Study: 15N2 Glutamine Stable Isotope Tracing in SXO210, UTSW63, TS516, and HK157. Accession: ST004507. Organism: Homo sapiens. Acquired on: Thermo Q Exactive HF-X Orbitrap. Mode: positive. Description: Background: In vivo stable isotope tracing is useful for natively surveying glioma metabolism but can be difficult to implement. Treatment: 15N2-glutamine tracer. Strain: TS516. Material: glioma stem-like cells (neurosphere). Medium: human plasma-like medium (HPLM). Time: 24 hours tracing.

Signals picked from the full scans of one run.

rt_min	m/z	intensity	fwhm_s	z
5.20	159.112	3.9e4	15	-
5.20	182.190	3.8e4	27	-
5.22	196.094	5.0e5	8	1
5.22	128.107	1.4e5	8	-
5.22	222.148	1.4e5	9	-
5.22	212.067	1.2e5	9	-
5.22	132.987	7.5e4	9	-
5.22	234.049	5.5e4	5	-
5.22	199.163	4.5e4	18	-
5.22	148.961	3.9e4	13	-
5.24	113.047	3.8e5	6	-
5.24	112.073	2.9e5	7	-
5.24	156.101	2.7e5	8	-
5.24	112.048	2.6e5	8	-
5.24	174.112	1.6e5	8	-
5.24	139.075	7.5e4	8	-
5.24	145.133	7.2e4	13	-
5.24	110.096	5.9e4	9	-
5.24	304.898	4.7e4	29	-
5.24	194.102	3.7e4	6	-
5.26	95.024	1.2e5	8	-
5.26	134.032	8.8e4	9	-
5.26	218.076	5.1e4	11	-
5.26	332.082	4.9e4	11	-
5.26	320.872	4.8e4	29	-
5.26	115.041	4.3e4	8	-
5.26	111.080	4.2e4	9	-
5.26	304.008	3.8e4	7	-
5.26	231.133	3.0e4	18	-
5.28	477.168	1.6e5	8	1
5.28	272.061	1.5e5	9	-
5.28	288.034	1.1e5	9	-
5.28	94.040	8.6e4	9	-
5.28	493.142	4.8e4	6	-
5.28	229.094	4.7e4	8	-
5.28	219.133	3.8e4	7	-
5.28	311.133	2.8e4	21	-
5.29	286.150	5.4e5	8	1
5.29	287.145	1.0e5	11	-
5.29	236.163	9.9e4	11	-
5.29	144.101	8.5e4	9	-
5.29	251.076	5.1e4	12	-
5.29	267.050	4.8e4	13	-
5.29	96.044	3.9e4	26	-
5.29	116.107	2.9e4	33	-
5.31	184.144	2.6e5	6	-
5.31	337.145	1.1e5	12	-
5.31	251.123	3.3e4	11	-
5.35	315.164	5.1e4	12	-
5.37	78.955	4.3e5	5	-
5.37	306.857	3.1e4	15	-
5.39	176.875	1.5e5	49	-
5.39	164.091	1.3e5	11	-
5.39	146.081	9.2e4	11	-
5.41	184.144	4.7e5	12	1
5.41	94.929	3.0e5	60	-
5.41	117.138	5.6e4	16	-
5.41	147.076	4.5e4	8	-
5.41	96.927	4.3e4	29	-
5.41	372.829	3.1e4	8	-
5.43	129.065	5.0e5	7	-
5.43	165.086	2.3e5	8	-
5.43	127.072	2.1e5	8	-
5.43	213.122	7.7e4	25	-
5.43	72.081	6.4e4	16	-
5.43	94.045	3.8e4	21	-
5.43	178.035	2.8e4	27	-
5.45	158.153	4.5e5	14	1
5.45	88.050	2.3e5	82	-
5.45	162.899	1.2e5	21	-
5.45	134.081	7.4e4	8	-
5.45	76.075	6.9e4	18	-
5.45	187.068	6.1e4	5	-
5.45	138.066	4.4e4	26	-
5.45	156.113	3.9e4	25	-
5.45	163.933	3.1e4	22	-
5.45	170.048	2.9e4	5	-
5.47	134.027	4.2e5	7	-
5.47	88.021	1.8e5	8	-
5.47	166.091	1.2e5	5	-
5.47	166.046	1.1e5	5	-
5.47	262.164	8.3e4	8	-
5.47	101.107	6.9e4	14	-
5.47	308.026	4.6e4	6	-
5.47	124.024	3.5e4	16	-
5.47	142.034	2.8e4	9	-
5.49	118.065	3.4e5	5	-
5.49	170.134	5.8e4	5	-
5.49	178.873	3.4e4	13	-
5.49	144.065	3.0e4	36	-
5.51	226.023	4.1e5	9	-
5.51	131.049	1.2e5	9	-
5.51	149.059	9.3e4	12	-
5.51	144.080	6.8e4	8	-
5.51	121.077	5.6e4	7	-
5.51	186.123	5.2e4	14	-
5.51	130.086	4.8e4	9	-
5.51	292.052	4.2e4	8	-
5.51	331.986	4.1e4	10	-
5.51	206.077	3.7e4	7	-
